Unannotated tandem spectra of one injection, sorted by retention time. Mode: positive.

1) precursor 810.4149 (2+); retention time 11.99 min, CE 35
|mass|Relative|
|:-:|:-:|
|665.838|0.09|
|679.799|0.27|
|680.578|0.33|
|722.349|0.09|
|736.605|1.00|
|737.408|0.17|
|788.575|0.10|
|801.766|0.26|
|1164.454|0.19|
|1165.489|0.11|

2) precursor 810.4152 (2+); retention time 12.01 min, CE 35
|mass|Relative|
|:-:|:-:|
|666.076|0.11|
|679.769|0.23|
|680.420|0.24|
|723.184|0.09|
|736.585|1.00|
|737.633|0.18|
|787.860|0.09|
|801.713|0.13|
|1164.490|0.19|
|1165.496|0.10|

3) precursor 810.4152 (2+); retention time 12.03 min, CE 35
|mass|Relative|
|:-:|:-:|
|666.154|0.12|
|679.777|0.28|
|680.514|0.31|
|722.593|0.11|
|736.556|1.00|
|737.546|0.24|
|788.033|0.16|
|802.108|0.24|
|1164.419|0.20|
|1165.477|0.11|

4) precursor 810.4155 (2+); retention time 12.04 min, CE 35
|mass|Relative|
|:-:|:-:|
|666.075|0.12|
|679.753|0.28|
|680.630|0.31|
|722.679|0.13|
|736.566|1.00|
|737.521|0.19|
|788.005|0.14|
|801.666|0.14|
|1164.391|0.20|
|1165.474|0.11|

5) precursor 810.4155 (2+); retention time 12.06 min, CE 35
|mass|Relative|
|:-:|:-:|
|679.812|0.30|
|680.494|0.32|
|722.588|0.11|
|736.542|1.00|
|737.533|0.24|
|788.129|0.18|
|801.933|0.34|
|1065.447|0.10|
|1164.452|0.20|
|1165.546|0.12|

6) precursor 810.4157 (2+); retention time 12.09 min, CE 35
|mass|Relative|
|:-:|:-:|
|679.764|0.41|
|680.529|0.44|
|722.704|0.17|
|736.312|0.83|
|737.037|1.00|
|788.130|0.26|
|801.769|0.37|
|802.540|0.15|
|1164.425|0.30|
|1165.468|0.18|

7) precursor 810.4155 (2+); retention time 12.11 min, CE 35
|mass|Relative|
|:-:|:-:|
|665.809|0.14|
|679.777|0.43|
|680.478|0.47|
|722.567|0.15|
|736.344|0.81|
|737.073|1.00|
|787.985|0.24|
|801.736|0.22|
|1164.400|0.29|
|1165.489|0.22|

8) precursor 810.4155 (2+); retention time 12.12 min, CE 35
|mass|Relative|
|:-:|:-:|
|666.063|0.12|
|680.092|0.49|
|681.146|0.12|
|736.606|1.00|
|737.534|0.23|
|788.097|0.16|
|801.889|0.37|
|1065.408|0.08|
|1164.427|0.19|
|1165.463|0.11|

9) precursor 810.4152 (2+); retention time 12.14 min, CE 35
|mass|Relative|
|:-:|:-:|
|666.079|0.16|
|680.088|0.74|
|680.975|0.11|
|722.636|0.19|
|736.341|0.88|
|737.098|1.00|
|788.106|0.21|
|801.791|0.26|
|1164.378|0.24|
|1165.499|0.17|

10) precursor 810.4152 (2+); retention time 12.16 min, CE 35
|mass|Relative|
|:-:|:-:|
|679.822|0.34|
|680.502|0.48|
|723.083|0.14|
|736.364|0.56|
|737.047|1.00|
|788.200|0.17|
|801.821|0.45|
|802.496|0.35|
|1164.433|0.24|
|1165.475|0.22|

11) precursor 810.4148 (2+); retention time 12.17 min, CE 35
|mass|Relative|
|:-:|:-:|
|666.046|0.22|
|679.776|0.44|
|680.517|0.49|
|722.380|0.13|
|736.318|0.85|
|737.055|1.00|
|788.013|0.22|
|801.805|0.30|
|1164.506|0.35|
|1165.459|0.20|

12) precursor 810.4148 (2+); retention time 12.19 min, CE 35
|mass|Relative|
|:-:|:-:|
|666.108|0.16|
|680.151|0.69|
|722.765|0.16|
|736.390|0.41|
|737.031|1.00|
|788.220|0.15|
|801.775|0.35|
|802.559|0.37|
|1164.426|0.19|
|1165.493|0.20|

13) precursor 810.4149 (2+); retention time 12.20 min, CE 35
|mass|Relative|
|:-:|:-:|
|680.032|0.46|
|680.990|0.11|
|722.643|0.11|
|736.598|1.00|
|737.555|0.13|
|788.035|0.15|
|793.424|0.10|
|801.877|0.14|
|1164.471|0.19|
|1165.516|0.12|

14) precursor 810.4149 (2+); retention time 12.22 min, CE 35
|mass|Relative|
|:-:|:-:|
|666.175|0.18|
|680.133|0.68|
|723.106|0.18|
|736.416|0.54|
|737.068|1.00|
|788.189|0.20|
|801.802|0.37|
|802.436|0.40|
|1164.419|0.21|
|1165.448|0.25|

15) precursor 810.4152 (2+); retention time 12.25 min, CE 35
|mass|Relative|
|:-:|:-:|
|666.508|0.16|
|679.875|0.17|
|680.480|0.50|
|722.745|0.13|
|736.376|0.26|
|737.045|1.00|
|788.566|0.17|
|802.312|0.67|
|1164.456|0.12|
|1165.470|0.21|

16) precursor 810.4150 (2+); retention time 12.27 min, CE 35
|mass|Relative|
|:-:|:-:|
|679.780|0.39|
|680.483|0.42|
|736.343|0.84|
|737.093|1.00|
|787.742|0.15|
|788.636|0.16|
|801.694|0.37|
|1065.364|0.13|
|1164.420|0.28|
|1165.432|0.16|

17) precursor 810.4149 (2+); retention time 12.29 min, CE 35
|mass|Relative|
|:-:|:-:|
|665.846|0.13|
|679.800|0.41|
|680.539|0.43|
|722.400|0.12|
|736.313|0.77|
|737.026|1.00|
|787.905|0.17|
|802.127|0.15|
|1164.483|0.28|
|1165.495|0.15|

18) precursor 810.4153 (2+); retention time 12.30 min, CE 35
|mass|Relative|
|:-:|:-:|
|666.754|0.09|
|680.087|0.46|
|722.641|0.12|
|736.607|1.00|
|737.573|0.17|
|788.078|0.16|
|801.896|0.27|
|1065.422|0.07|
|1164.452|0.17|
|1165.498|0.11|

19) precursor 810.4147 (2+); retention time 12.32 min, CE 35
|mass|Relative|
|:-:|:-:|
|679.858|0.33|
|680.536|0.25|
|722.371|0.08|
|736.585|1.00|
|737.545|0.23|
|788.061|0.15|
|802.090|0.12|
|1164.421|0.21|
|1165.501|0.11|
|1221.508|0.10|

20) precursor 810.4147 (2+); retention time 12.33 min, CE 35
|mass|Relative|
|:-:|:-:|
|666.051|0.14|
|680.086|0.52|
|680.939|0.10|
|722.621|0.12|
|736.570|1.00|
|737.489|0.20|
|788.119|0.18|
|801.891|0.32|
|1164.484|0.18|
|1165.473|0.12|

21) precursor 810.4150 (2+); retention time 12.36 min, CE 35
|mass|Relative|
|:-:|:-:|
|666.143|0.21|
|680.087|0.82|
|736.289|0.89|
|736.985|1.00|
|788.081|0.25|
|801.879|0.23|
|1065.413|0.14|
|1164.432|0.29|
|1165.504|0.19|
|1221.484|0.14|

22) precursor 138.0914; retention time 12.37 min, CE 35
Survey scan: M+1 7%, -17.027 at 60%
|mass|Relative|
|:-:|:-:|
|121.056|1.00|

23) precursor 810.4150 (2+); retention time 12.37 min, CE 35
|mass|Relative|
|:-:|:-:|
|666.167|0.13|
|680.163|0.51|
|722.680|0.13|
|736.751|1.00|
|737.537|0.20|
|788.159|0.15|
|801.761|0.18|
|802.483|0.40|
|1164.387|0.14|
|1165.457|0.21|

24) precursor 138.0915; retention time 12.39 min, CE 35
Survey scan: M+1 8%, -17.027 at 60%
|mass|Relative|
|:-:|:-:|
|121.164|1.00|

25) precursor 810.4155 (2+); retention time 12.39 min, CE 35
|mass|Relative|
|:-:|:-:|
|666.069|0.21|
|679.785|0.50|
|680.527|0.50|
|722.628|0.21|
|736.288|1.00|
|737.011|1.00|
|788.054|0.29|
|801.721|0.19|
|1164.442|0.32|
|1165.477|0.19|

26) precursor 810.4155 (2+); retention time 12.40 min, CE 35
|mass|Relative|
|:-:|:-:|
|666.232|0.14|
|680.214|0.50|
|680.964|0.14|
|722.701|0.11|
|736.787|1.00|
|737.538|0.26|
|788.278|0.13|
|802.326|0.60|
|1165.557|0.21|
|1222.523|0.11|

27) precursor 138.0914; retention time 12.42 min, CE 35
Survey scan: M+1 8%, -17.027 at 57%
|mass|Relative|
|:-:|:-:|
|121.038|1.00|
|121.989|0.02|

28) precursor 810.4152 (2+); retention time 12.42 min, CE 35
|mass|Relative|
|:-:|:-:|
|679.806|0.41|
|680.522|0.52|
|722.658|0.21|
|736.380|1.00|
|737.050|0.82|
|788.098|0.28|
|801.977|0.16|
|1065.417|0.14|
|1164.459|0.32|
|1165.447|0.19|

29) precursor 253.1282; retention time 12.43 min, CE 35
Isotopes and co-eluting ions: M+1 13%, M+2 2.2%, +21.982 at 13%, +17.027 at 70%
|mass|Relative|
|:-:|:-:|
|84.992|0.07|
|90.939|0.05|
|127.052|0.12|
|145.046|0.36|
|162.887|1.00|
|169.007|0.07|
|199.026|0.14|
|209.041|0.08|
|216.936|0.26|
|235.090|0.31|

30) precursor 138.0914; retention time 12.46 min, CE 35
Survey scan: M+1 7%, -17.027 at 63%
|mass|Relative|
|:-:|:-:|
|121.015|1.00|
|122.011|0.04|

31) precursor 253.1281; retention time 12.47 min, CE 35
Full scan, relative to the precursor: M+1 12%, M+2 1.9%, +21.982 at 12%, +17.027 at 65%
|mass|Relative|
|:-:|:-:|
|126.928|0.12|
|144.938|0.36|
|162.928|1.00|
|198.994|0.18|
|208.975|0.15|
|210.906|0.09|
|212.030|0.10|
|216.911|0.32|
|235.021|0.59|
|243.863|0.25|

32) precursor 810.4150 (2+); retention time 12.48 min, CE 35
|mass|Relative|
|:-:|:-:|
|666.711|0.14|
|679.893|0.49|
|680.545|0.44|
|723.159|0.17|
|736.362|1.00|
|737.111|0.90|
|788.090|0.22|
|801.986|0.16|
|1164.450|0.29|
|1165.480|0.18|

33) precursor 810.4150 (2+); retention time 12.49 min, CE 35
|mass|Relative|
|:-:|:-:|
|666.065|0.12|
|680.029|0.48|
|681.067|0.12|
|722.598|0.11|
|736.580|1.00|
|737.598|0.23|
|788.009|0.17|
|801.732|0.26|
|1164.486|0.18|
|1165.462|0.12|

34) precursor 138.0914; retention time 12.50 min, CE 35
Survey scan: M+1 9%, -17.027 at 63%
|mass|Relative|
|:-:|:-:|
|121.033|1.00|

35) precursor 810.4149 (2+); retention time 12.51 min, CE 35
|mass|Relative|
|:-:|:-:|
|666.087|0.16|
|679.809|0.29|
|680.506|0.31|
|722.625|0.16|
|736.553|1.00|
|737.494|0.22|
|788.455|0.10|
|802.002|0.13|
|1164.500|0.22|
|1165.530|0.11|

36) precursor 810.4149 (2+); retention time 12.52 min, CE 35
|mass|Relative|
|:-:|:-:|
|666.084|0.11|
|679.865|0.30|
|680.729|0.27|
|722.599|0.12|
|736.554|1.00|
|737.579|0.23|
|788.136|0.17|
|801.771|0.25|
|1164.448|0.17|
|1165.504|0.12|

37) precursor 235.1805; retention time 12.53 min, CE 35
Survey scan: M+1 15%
|mass|Relative|
|:-:|:-:|
|86.042|1.00|
|87.085|0.06|
|146.117|0.02|
|166.185|0.01|
|181.134|0.01|
|194.942|0.02|
|199.041|0.03|
|217.063|0.03|
|220.983|0.04|

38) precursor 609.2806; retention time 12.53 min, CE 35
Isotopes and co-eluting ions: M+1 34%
|mass|Relative|
|:-:|:-:|
|195.128|0.17|
|366.247|0.13|
|369.192|0.09|
|397.301|0.56|
|398.241|0.95|
|436.145|0.09|
|437.214|0.11|
|448.254|0.53|
|449.207|1.00|
|578.290|0.34|

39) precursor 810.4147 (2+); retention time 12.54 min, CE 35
|mass|Relative|
|:-:|:-:|
|679.814|0.31|
|680.469|0.28|
|736.583|1.00|
|737.530|0.19|
|788.053|0.16|
|801.864|0.15|
|1065.458|0.08|
|1164.415|0.18|
|1165.471|0.11|
|1221.450|0.09|

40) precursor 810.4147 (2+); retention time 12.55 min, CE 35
|mass|Relative|
|:-:|:-:|
|666.131|0.11|
|680.045|0.47|
|681.055|0.11|
|722.603|0.11|
|736.622|1.00|
|737.542|0.21|
|788.083|0.15|
|801.751|0.23|
|1164.399|0.19|
|1165.485|0.12|

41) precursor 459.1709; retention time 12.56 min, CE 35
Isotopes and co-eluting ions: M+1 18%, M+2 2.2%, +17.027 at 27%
|mass|Relative|
|:-:|:-:|
|162.970|0.04|
|288.988|0.02|
|297.074|0.01|
|307.105|0.10|
|321.098|0.04|
|387.106|0.01|
|405.163|0.17|
|422.457|0.03|
|423.062|0.25|
|440.922|1.00|

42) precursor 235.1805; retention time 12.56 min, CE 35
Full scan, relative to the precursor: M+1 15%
|mass|Relative|
|:-:|:-:|
|86.052|1.00|
|87.017|0.62|
|151.125|0.01|
|166.116|0.10|
|194.837|0.02|
|200.012|0.01|
|218.057|0.01|

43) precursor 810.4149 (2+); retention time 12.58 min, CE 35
|mass|Relative|
|:-:|:-:|
|666.598|0.09|
|679.833|0.28|
|680.533|0.35|
|722.650|0.12|
|736.533|1.00|
|737.627|0.21|
|788.577|0.10|
|802.088|0.11|
|1164.470|0.20|
|1165.542|0.12|

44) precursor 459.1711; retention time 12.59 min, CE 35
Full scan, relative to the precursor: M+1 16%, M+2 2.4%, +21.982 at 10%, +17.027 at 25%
|mass|Relative|
|:-:|:-:|
|162.937|0.04|
|289.050|0.03|
|297.064|0.02|
|306.360|0.03|
|307.049|0.11|
|321.198|0.05|
|405.085|0.21|
|422.991|0.31|
|440.366|0.10|
|441.016|1.00|

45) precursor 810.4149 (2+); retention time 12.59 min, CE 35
|mass|Relative|
|:-:|:-:|
|666.590|0.13|
|679.883|0.45|
|680.682|0.42|
|723.049|0.13|
|736.349|0.82|
|737.052|1.00|
|788.044|0.25|
|801.795|0.40|
|1164.407|0.28|
|1165.545|0.18|

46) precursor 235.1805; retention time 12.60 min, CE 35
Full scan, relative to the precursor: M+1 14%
|mass|Relative|
|:-:|:-:|
|86.064|1.00|
|87.080|0.54|
|151.047|0.01|
|166.123|0.11|
|191.137|0.01|
|195.095|0.01|
|218.028|0.02|
|219.122|0.02|

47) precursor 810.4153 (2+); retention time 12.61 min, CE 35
|mass|Relative|
|:-:|:-:|
|666.025|0.14|
|680.029|0.47|
|681.028|0.10|
|722.774|0.14|
|736.556|1.00|
|737.475|0.18|
|787.867|0.11|
|801.834|0.17|
|1164.403|0.20|
|1165.469|0.10|

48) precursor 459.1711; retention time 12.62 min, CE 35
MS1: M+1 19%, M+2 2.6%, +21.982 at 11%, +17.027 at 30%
|mass|Relative|
|:-:|:-:|
|162.890|0.04|
|288.803|0.03|
|297.128|0.01|
|307.069|0.09|
|321.123|0.03|
|405.064|0.18|
|422.984|0.28|
|440.944|1.00|

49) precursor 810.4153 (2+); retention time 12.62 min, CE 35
|mass|Relative|
|:-:|:-:|
|679.853|0.44|
|680.531|0.36|
|722.685|0.19|
|736.333|1.00|
|737.115|0.90|
|788.518|0.17|
|801.780|0.44|
|1065.419|0.13|
|1164.434|0.30|
|1165.445|0.18|

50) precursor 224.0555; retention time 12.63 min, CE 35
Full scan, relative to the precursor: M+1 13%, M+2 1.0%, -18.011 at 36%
|mass|Relative|
|:-:|:-:|
|162.177|0.05|
|181.105|0.01|
|182.006|0.02|
|183.036|0.02|
|205.902|1.00|
|206.953|0.01|

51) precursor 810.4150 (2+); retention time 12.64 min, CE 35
|mass|Relative|
|:-:|:-:|
|680.061|0.90|
|681.225|0.15|
|722.556|0.18|
|736.306|1.00|
|737.019|0.94|
|788.093|0.20|
|801.800|0.26|
|1065.464|0.13|
|1164.444|0.28|
|1221.550|0.14|

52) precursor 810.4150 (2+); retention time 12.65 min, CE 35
|mass|Relative|
|:-:|:-:|
|666.077|0.10|
|679.793|0.26|
|680.537|0.26|
|722.562|0.11|
|736.574|1.00|
|737.561|0.23|
|788.117|0.16|
|801.806|0.24|
|1164.471|0.18|
|1165.510|0.11|

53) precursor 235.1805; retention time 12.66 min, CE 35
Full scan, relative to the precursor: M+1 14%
|mass|Relative|
|:-:|:-:|
|86.023|1.00|
|87.067|0.06|
|166.077|0.01|
|195.002|0.02|
|220.955|0.03|

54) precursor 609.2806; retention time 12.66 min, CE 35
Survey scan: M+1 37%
|mass|Relative|
|:-:|:-:|
|195.066|0.18|
|366.231|0.12|
|368.063|0.09|
|397.234|0.68|
|398.234|1.00|
|436.159|0.09|
|437.234|0.14|
|448.240|0.70|
|449.222|1.00|
|578.213|0.32|

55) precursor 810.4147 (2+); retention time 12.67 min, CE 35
|mass|Relative|
|:-:|:-:|
|666.128|0.23|
|679.872|0.46|
|680.608|0.44|
|723.099|0.14|
|736.387|1.00|
|737.023|0.86|
|788.089|0.23|
|801.755|0.17|
|1164.386|0.31|
|1165.456|0.19|

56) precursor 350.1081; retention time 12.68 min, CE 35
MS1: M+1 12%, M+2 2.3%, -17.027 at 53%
|mass|Relative|
|:-:|:-:|
|171.009|0.13|
|180.148|0.03|
|289.013|0.01|
|303.109|0.01|
|315.146|0.02|
|331.229|0.06|
|332.118|0.12|
|332.766|1.00|

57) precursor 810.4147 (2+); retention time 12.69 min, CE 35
|mass|Relative|
|:-:|:-:|
|679.793|0.29|
|680.394|0.24|
|681.110|0.10|
|722.635|0.14|
|736.597|1.00|
|737.578|0.18|
|788.077|0.17|
|801.791|0.25|
|1164.488|0.19|
|1165.496|0.12|

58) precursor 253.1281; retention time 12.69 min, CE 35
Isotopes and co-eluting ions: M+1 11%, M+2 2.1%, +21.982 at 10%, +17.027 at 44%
|mass|Relative|
|:-:|:-:|
|85.037|0.09|
|90.978|0.14|
|127.037|0.13|
|135.997|0.20|
|144.946|0.46|
|163.096|1.00|
|169.175|0.09|
|199.095|0.28|
|217.040|0.30|
|235.017|0.32|

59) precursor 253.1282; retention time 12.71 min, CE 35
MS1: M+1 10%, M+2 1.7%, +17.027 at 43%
|mass|Relative|
|:-:|:-:|
|84.991|0.07|
|90.908|0.12|
|127.008|0.11|
|144.979|0.42|
|157.035|0.05|
|162.862|1.00|
|169.045|0.08|
|198.960|0.29|
|217.084|0.21|
|235.021|0.10|

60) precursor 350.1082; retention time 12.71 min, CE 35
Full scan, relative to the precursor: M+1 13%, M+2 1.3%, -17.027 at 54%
|mass|Relative|
|:-:|:-:|
|171.045|0.15|
|180.178|0.03|
|303.104|0.02|
|315.092|0.02|
|331.198|0.07|
|332.234|0.16|
|332.860|1.00|

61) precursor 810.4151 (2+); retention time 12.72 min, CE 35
|mass|Relative|
|:-:|:-:|
|679.836|0.47|
|680.562|0.41|
|722.599|0.20|
|736.314|0.84|
|737.087|1.00|
|788.071|0.22|
|801.879|0.23|
|1065.445|0.12|
|1164.476|0.31|
|1165.501|0.18|

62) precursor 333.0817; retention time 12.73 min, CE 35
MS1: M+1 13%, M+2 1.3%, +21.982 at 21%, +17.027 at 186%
|mass|Relative|
|:-:|:-:|
|127.122|0.04|
|153.101|0.02|
|171.039|1.00|
|195.053|0.02|
|314.972|0.24|

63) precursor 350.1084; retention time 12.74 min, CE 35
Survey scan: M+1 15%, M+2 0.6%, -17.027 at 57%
|mass|Relative|
|:-:|:-:|
|171.066|0.11|
|180.166|0.03|
|303.017|0.02|
|314.894|0.03|
|331.242|0.06|
|332.739|1.00|

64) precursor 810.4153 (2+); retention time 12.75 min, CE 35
|mass|Relative|
|:-:|:-:|
|666.098|0.12|
|680.098|0.46|
|681.073|0.07|
|736.010|0.08|
|736.779|1.00|
|788.077|0.13|
|801.833|0.13|
|1065.409|0.08|
|1164.436|0.17|
|1165.503|0.12|

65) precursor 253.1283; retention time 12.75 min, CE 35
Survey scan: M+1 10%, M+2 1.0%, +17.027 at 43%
|mass|Relative|
|:-:|:-:|
|84.989|0.08|
|91.059|0.11|
|127.027|0.13|
|144.956|0.41|
|163.037|1.00|
|169.024|0.09|
|199.128|0.22|
|210.928|0.08|
|217.120|0.20|
|235.090|0.12|

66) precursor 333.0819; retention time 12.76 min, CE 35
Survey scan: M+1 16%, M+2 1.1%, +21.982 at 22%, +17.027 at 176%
|mass|Relative|
|:-:|:-:|
|126.991|0.05|
|153.082|0.02|
|162.804|0.02|
|171.013|1.00|
|194.993|0.02|
|315.009|0.20|

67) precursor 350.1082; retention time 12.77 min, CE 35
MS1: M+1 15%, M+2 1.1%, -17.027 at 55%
|mass|Relative|
|:-:|:-:|
|171.065|0.14|
|180.173|0.03|
|303.212|0.02|
|315.182|0.02|
|331.193|0.08|
|332.159|0.14|
|332.840|1.00|

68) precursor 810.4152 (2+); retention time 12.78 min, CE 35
|mass|Relative|
|:-:|:-:|
|666.170|0.13|
|680.048|0.48|
|681.014|0.11|
|722.612|0.14|
|736.561|1.00|
|737.511|0.19|
|788.085|0.11|
|801.702|0.12|
|1164.483|0.18|
|1165.450|0.12|

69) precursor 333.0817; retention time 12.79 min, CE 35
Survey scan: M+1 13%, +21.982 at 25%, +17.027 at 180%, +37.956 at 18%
|mass|Relative|
|:-:|:-:|
|127.121|0.03|
|153.024|0.02|
|163.030|0.01|
|171.015|1.00|
|195.066|0.02|
|314.956|0.20|

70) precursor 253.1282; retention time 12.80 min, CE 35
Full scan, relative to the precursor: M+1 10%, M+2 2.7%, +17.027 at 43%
|mass|Relative|
|:-:|:-:|
|90.879|0.16|
|127.016|0.17|
|145.003|0.39|
|162.932|0.89|
|198.922|0.23|
|209.019|0.17|
|210.926|0.21|
|217.157|0.31|
|235.048|1.00|
|243.957|0.17|

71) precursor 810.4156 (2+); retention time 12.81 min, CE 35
|mass|Relative|
|:-:|:-:|
|666.069|0.12|
|680.036|0.46|
|681.069|0.10|
|722.671|0.12|
|736.583|1.00|
|737.413|0.16|
|788.053|0.13|
|801.720|0.12|
|1164.412|0.18|
|1165.466|0.10|

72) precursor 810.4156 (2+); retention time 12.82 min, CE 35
|mass|Relative|
|:-:|:-:|
|666.065|0.12|
|679.818|0.27|
|680.523|0.27|
|722.620|0.11|
|736.623|1.00|
|737.668|0.19|
|788.101|0.15|
|801.750|0.21|
|1164.406|0.18|
|1165.439|0.12|

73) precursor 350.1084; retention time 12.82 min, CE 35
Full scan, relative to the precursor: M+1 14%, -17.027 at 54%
|mass|Relative|
|:-:|:-:|
|171.041|0.13|
|180.147|0.04|
|289.051|0.01|
|291.042|0.03|
|303.120|0.03|
|315.110|0.03|
|331.023|0.08|
|332.242|0.28|
|332.893|1.00|

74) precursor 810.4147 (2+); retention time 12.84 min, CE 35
|mass|Relative|
|:-:|:-:|
|666.134|0.19|
|680.060|0.73|
|681.044|0.16|
|722.599|0.20|
|736.342|1.00|
|737.067|0.86|
|788.465|0.15|
|801.907|0.22|
|1164.452|0.31|
|1165.456|0.17|

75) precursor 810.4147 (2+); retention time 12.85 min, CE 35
|mass|Relative|
|:-:|:-:|
|679.887|0.31|
|680.550|0.27|
|722.668|0.12|
|736.530|1.00|
|737.508|0.20|
|787.935|0.08|
|788.630|0.10|
|801.921|0.28|
|1164.451|0.18|
|1165.528|0.12|

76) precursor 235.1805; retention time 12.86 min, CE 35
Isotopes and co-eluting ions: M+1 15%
|mass|Relative|
|:-:|:-:|
|86.055|1.00|
|87.109|0.05|
|166.062|0.01|
|194.904|0.03|
|221.019|0.04|

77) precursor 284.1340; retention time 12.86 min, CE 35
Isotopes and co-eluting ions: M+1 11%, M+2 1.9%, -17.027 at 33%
|mass|Relative|
|:-:|:-:|
|86.966|0.05|
|104.978|0.36|
|109.059|0.06|
|135.102|0.08|
|152.013|0.30|
|247.250|0.12|
|248.258|0.06|
|265.244|0.18|
|265.898|0.07|
|266.712|1.00|

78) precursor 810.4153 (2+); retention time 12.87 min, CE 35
|mass|Relative|
|:-:|:-:|
|666.049|0.15|
|679.793|0.31|
|680.396|0.21|
|722.587|0.14|
|736.562|1.00|
|737.532|0.19|
|787.806|0.12|
|801.716|0.16|
|1164.418|0.18|
|1165.476|0.11|

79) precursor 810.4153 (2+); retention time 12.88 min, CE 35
|mass|Relative|
|:-:|:-:|
|679.744|0.31|
|680.384|0.17|
|681.055|0.13|
|722.674|0.14|
|736.598|1.00|
|737.525|0.18|
|788.569|0.11|
|802.057|0.31|
|1164.395|0.18|
|1165.399|0.11|

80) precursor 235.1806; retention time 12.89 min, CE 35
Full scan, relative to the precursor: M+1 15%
|mass|Relative|
|:-:|:-:|
|86.077|1.00|
|87.076|0.05|
|194.952|0.02|
|221.040|0.04|

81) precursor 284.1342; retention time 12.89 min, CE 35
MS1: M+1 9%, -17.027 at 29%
|mass|Relative|
|:-:|:-:|
|105.014|1.00|
|109.119|0.35|
|135.110|0.31|
|149.182|0.19|
|152.116|0.88|
|243.073|0.21|
|247.255|0.48|
|248.300|0.22|
|265.300|0.67|
|265.947|0.17|

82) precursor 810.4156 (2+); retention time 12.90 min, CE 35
|mass|Relative|
|:-:|:-:|
|666.553|0.17|
|680.090|0.87|
|722.651|0.20|
|736.337|1.00|
|737.234|0.97|
|787.830|0.17|
|788.568|0.13|
|802.005|0.17|
|1164.443|0.33|
|1165.488|0.18|

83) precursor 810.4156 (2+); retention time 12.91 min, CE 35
|mass|Relative|
|:-:|:-:|
|679.814|0.27|
|680.596|0.32|
|722.652|0.11|
|736.546|1.00|
|737.570|0.23|
|788.511|0.11|
|801.766|0.25|
|1164.409|0.19|
|1165.406|0.12|
|1221.505|0.08|

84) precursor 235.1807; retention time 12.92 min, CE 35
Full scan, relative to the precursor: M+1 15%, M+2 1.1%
|mass|Relative|
|:-:|:-:|
|86.019|1.00|
|87.104|0.06|
|194.957|0.02|
|220.997|0.03|

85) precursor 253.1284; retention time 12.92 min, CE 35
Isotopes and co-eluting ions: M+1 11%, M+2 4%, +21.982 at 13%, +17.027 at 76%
|mass|Relative|
|:-:|:-:|
|90.953|0.10|
|127.017|0.15|
|144.950|0.41|
|162.925|1.00|
|169.080|0.09|
|198.977|0.29|
|209.061|0.17|
|210.884|0.13|
|217.148|0.17|
|235.188|0.53|

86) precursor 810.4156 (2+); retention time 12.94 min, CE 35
|mass|Relative|
|:-:|:-:|
|666.090|0.14|
|679.894|0.33|
|680.552|0.26|
|736.565|1.00|
|737.504|0.21|
|788.119|0.14|
|801.824|0.17|
|1065.426|0.08|
|1164.496|0.18|
|1165.431|0.11|

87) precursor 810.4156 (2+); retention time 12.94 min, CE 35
|mass|Relative|
|:-:|:-:|
|666.090|0.13|
|679.829|0.27|
|680.502|0.31|
|723.199|0.08|
|736.565|1.00|
|737.567|0.23|
|788.052|0.16|
|801.809|0.25|
|1164.373|0.20|
|1165.521|0.14|

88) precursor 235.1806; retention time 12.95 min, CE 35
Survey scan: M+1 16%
|mass|Relative|
|:-:|:-:|
|86.043|1.00|
|87.029|0.05|
|166.037|0.01|
|194.904|0.02|
|221.056|0.03|

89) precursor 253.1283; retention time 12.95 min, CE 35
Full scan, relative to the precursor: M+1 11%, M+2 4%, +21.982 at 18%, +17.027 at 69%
|mass|Relative|
|:-:|:-:|
|126.985|0.16|
|145.032|0.36|
|162.936|1.00|
|193.115|0.12|
|199.036|0.37|
|208.963|0.20|
|210.994|0.10|
|212.064|0.12|
|217.238|0.22|
|235.082|1.00|

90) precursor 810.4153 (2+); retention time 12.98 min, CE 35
|mass|Relative|
|:-:|:-:|
|666.105|0.10|
|679.879|0.30|
|680.549|0.22|
|723.107|0.10|
|736.622|1.00|
|737.643|0.16|
|788.086|0.13|
|801.925|0.27|
|1164.423|0.17|
|1165.502|0.11|

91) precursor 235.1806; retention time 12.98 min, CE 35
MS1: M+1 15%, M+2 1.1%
|mass|Relative|
|:-:|:-:|
|86.057|1.00|
|87.038|0.06|
|194.911|0.02|
|221.083|0.04|

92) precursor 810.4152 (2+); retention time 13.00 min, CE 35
|mass|Relative|
|:-:|:-:|
|666.090|0.21|
|680.079|0.82|
|681.147|0.14|
|736.324|0.83|
|737.000|1.00|
|788.094|0.27|
|801.729|0.21|
|1065.381|0.14|
|1164.453|0.33|
|1165.481|0.19|

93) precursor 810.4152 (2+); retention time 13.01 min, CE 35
|mass|Relative|
|:-:|:-:|
|666.061|0.11|
|680.066|0.46|
|681.049|0.11|
|722.656|0.13|
|736.584|1.00|
|737.594|0.20|
|788.060|0.19|
|801.873|0.32|
|1164.439|0.20|
|1165.520|0.11|

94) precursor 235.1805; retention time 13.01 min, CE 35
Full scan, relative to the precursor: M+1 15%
|mass|Relative|
|:-:|:-:|
|86.057|1.00|
|166.142|0.01|
|194.969|0.02|
|220.956|0.04|

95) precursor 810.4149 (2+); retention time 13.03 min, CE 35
|mass|Relative|
|:-:|:-:|
|666.025|0.15|
|680.057|0.52|
|681.011|0.12|
|722.612|0.14|
|736.567|1.00|
|737.574|0.25|
|788.413|0.09|
|802.038|0.14|
|1164.472|0.21|
|1165.510|0.13|

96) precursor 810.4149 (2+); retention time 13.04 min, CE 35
|mass|Relative|
|:-:|:-:|
|679.768|0.23|
|680.502|0.26|
|722.584|0.14|
|736.575|1.00|
|737.567|0.16|
|787.869|0.08|
|802.082|0.24|
|1065.406|0.09|
|1164.464|0.19|
|1165.529|0.10|

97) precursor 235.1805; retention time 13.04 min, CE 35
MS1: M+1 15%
|mass|Relative|
|:-:|:-:|
|86.047|1.00|
|166.066|0.01|
|195.024|0.02|
|220.965|0.03|

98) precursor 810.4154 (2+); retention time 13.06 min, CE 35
|mass|Relative|
|:-:|:-:|
|666.020|0.11|
|680.070|0.45|
|681.016|0.12|
|723.035|0.09|
|736.554|1.00|
|737.499|0.17|
|788.051|0.14|
|801.886|0.13|
|1164.410|0.21|
|1165.448|0.12|

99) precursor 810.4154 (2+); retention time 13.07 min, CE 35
|mass|Relative|
|:-:|:-:|
|666.112|0.10|
|680.073|0.46|
|681.038|0.11|
|722.385|0.09|
|736.576|1.00|
|737.584|0.22|
|788.536|0.11|
|802.041|0.27|
|1164.497|0.15|
|1165.485|0.12|

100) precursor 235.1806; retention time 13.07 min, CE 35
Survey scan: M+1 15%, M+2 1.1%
|mass|Relative|
|:-:|:-:|
|86.075|1.00|
|87.068|0.05|
|166.121|0.01|
|194.999|0.02|
|217.186|0.01|
|220.952|0.04|

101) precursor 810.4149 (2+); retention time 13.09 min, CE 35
|mass|Relative|
|:-:|:-:|
|666.178|0.13|
|680.057|0.48|
|681.104|0.10|
|722.627|0.13|
|736.588|1.00|
|737.601|0.14|
|788.062|0.14|
|801.852|0.14|
|1164.423|0.18|
|1165.483|0.11|

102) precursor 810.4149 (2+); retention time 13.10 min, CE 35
|mass|Relative|
|:-:|:-:|
|666.092|0.12|
|680.038|0.45|
|681.113|0.10|
|722.597|0.12|
|736.563|1.00|
|737.424|0.16|
|788.017|0.17|
|801.784|0.29|
|1164.473|0.17|
|1165.464|0.11|

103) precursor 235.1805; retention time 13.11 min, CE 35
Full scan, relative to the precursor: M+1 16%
|mass|Relative|
|:-:|:-:|
|86.047|1.00|
|87.069|0.07|
|165.976|0.01|
|195.083|0.01|
|221.013|0.04|

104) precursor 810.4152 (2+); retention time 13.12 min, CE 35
|mass|Relative|
|:-:|:-:|
|666.117|0.12|
|680.052|0.48|
|681.117|0.09|
|722.382|0.08|
|736.593|1.00|
|737.633|0.20|
|788.083|0.15|
|801.755|0.13|
|1164.397|0.17|
|1165.462|0.11|

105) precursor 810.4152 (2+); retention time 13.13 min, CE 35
|mass|Relative|
|:-:|:-:|
|666.093|0.13|
|679.798|0.25|
|680.540|0.30|
|722.617|0.13|
|736.569|1.00|
|737.549|0.21|
|788.453|0.10|
|801.814|0.24|
|1164.481|0.20|
|1165.508|0.12|

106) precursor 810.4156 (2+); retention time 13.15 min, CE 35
|mass|Relative|
|:-:|:-:|
|666.070|0.21|
|680.063|0.78|
|681.140|0.15|
|722.583|0.17|
|736.305|0.92|
|737.036|1.00|
|788.485|0.18|
|801.963|0.23|
|1164.454|0.32|
|1165.557|0.18|

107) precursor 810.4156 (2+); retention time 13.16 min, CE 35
|mass|Relative|
|:-:|:-:|
|679.809|0.26|
|680.417|0.24|
|681.197|0.10|
|722.610|0.13|
|736.584|1.00|
|737.587|0.19|
|787.878|0.10|
|802.067|0.25|
|1164.492|0.20|
|1165.519|0.10|

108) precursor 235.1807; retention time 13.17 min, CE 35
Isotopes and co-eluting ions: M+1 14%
|mass|Relative|
|:-:|:-:|
|86.013|1.00|
|87.033|0.06|
|194.953|0.03|
|220.933|0.03|

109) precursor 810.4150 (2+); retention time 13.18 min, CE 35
|mass|Relative|
|:-:|:-:|
|665.868|0.13|
|680.062|0.77|
|681.038|0.18|
|722.618|0.18|
|736.324|1.00|
|737.058|0.77|
|788.067|0.23|
|801.848|0.22|
|1164.403|0.28|
|1165.498|0.18|

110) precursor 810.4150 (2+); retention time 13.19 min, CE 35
|mass|Relative|
|:-:|:-:|
|679.802|0.44|
|680.516|0.48|
|722.617|0.22|
|736.369|1.00|
|737.073|0.94|
|788.015|0.28|
|801.817|0.50|
|1164.481|0.36|
|1165.493|0.18|
|1221.509|0.15|

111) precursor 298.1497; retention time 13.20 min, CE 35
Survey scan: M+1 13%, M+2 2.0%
|mass|Relative|
|:-:|:-:|
|101.090|0.21|
|117.070|0.02|
|118.936|1.00|
|135.979|0.33|
|180.130|0.46|
|238.091|0.02|
|256.998|0.05|
|263.001|0.02|
|280.175|0.27|
|280.843|0.44|

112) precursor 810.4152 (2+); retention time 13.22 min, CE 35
|mass|Relative|
|:-:|:-:|
|666.047|0.19|
|680.057|0.78|
|681.049|0.18|
|722.664|0.22|
|736.344|0.86|
|737.049|1.00|
|787.758|0.15|
|801.714|0.20|
|1164.442|0.30|
|1165.473|0.19|

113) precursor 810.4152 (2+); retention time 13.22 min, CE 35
|mass|Relative|
|:-:|:-:|
|666.062|0.13|
|679.813|0.27|
|680.505|0.28|
|736.606|1.00|
|737.576|0.17|
|787.882|0.09|
|788.545|0.09|
|801.807|0.27|
|1164.447|0.19|
|1165.487|0.10|

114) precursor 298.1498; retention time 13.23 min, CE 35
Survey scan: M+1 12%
|mass|Relative|
|:-:|:-:|
|100.994|0.22|
|116.038|0.15|
|118.892|1.00|
|136.096|0.27|
|180.160|0.47|
|237.007|0.09|
|250.980|0.07|
|279.114|0.50|
|280.218|0.25|
|280.881|0.34|

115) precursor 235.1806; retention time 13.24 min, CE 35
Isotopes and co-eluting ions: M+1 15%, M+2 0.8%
|mass|Relative|
|:-:|:-:|
|86.059|1.00|
|87.077|0.53|
|106.054|0.02|
|151.117|0.01|
|166.136|0.11|
|192.059|0.01|
|195.016|0.02|
|218.041|0.03|

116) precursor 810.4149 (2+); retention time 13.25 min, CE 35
|mass|Relative|
|:-:|:-:|
|665.846|0.14|
|680.043|0.81|
|681.025|0.17|
|722.574|0.19|
|736.291|0.98|
|737.088|1.00|
|788.032|0.24|
|801.804|0.18|
|1164.386|0.32|
|1165.512|0.20|

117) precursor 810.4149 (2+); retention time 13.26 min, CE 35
|mass|Relative|
|:-:|:-:|
|666.096|0.16|
|680.017|0.74|
|681.073|0.16|
|736.336|0.88|
|737.052|1.00|
|788.089|0.26|
|801.815|0.42|
|802.495|0.12|
|1164.405|0.32|
|1165.454|0.17|

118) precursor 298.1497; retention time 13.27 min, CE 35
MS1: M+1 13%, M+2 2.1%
|mass|Relative|
|:-:|:-:|
|100.999|0.24|
|118.936|1.00|
|136.036|0.31|
|180.134|0.41|
|238.148|0.07|
|257.036|0.14|
|262.072|0.03|
|262.952|0.08|
|280.094|0.43|
|280.737|0.54|

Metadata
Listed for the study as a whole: Jatropha curcas, blank sample
Mass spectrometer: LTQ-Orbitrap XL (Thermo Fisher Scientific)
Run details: dev stage: stage 4; isolate: KDRI2022_SE15_JC0004; tissue: fruit; organism: Jatropha curcas
Project: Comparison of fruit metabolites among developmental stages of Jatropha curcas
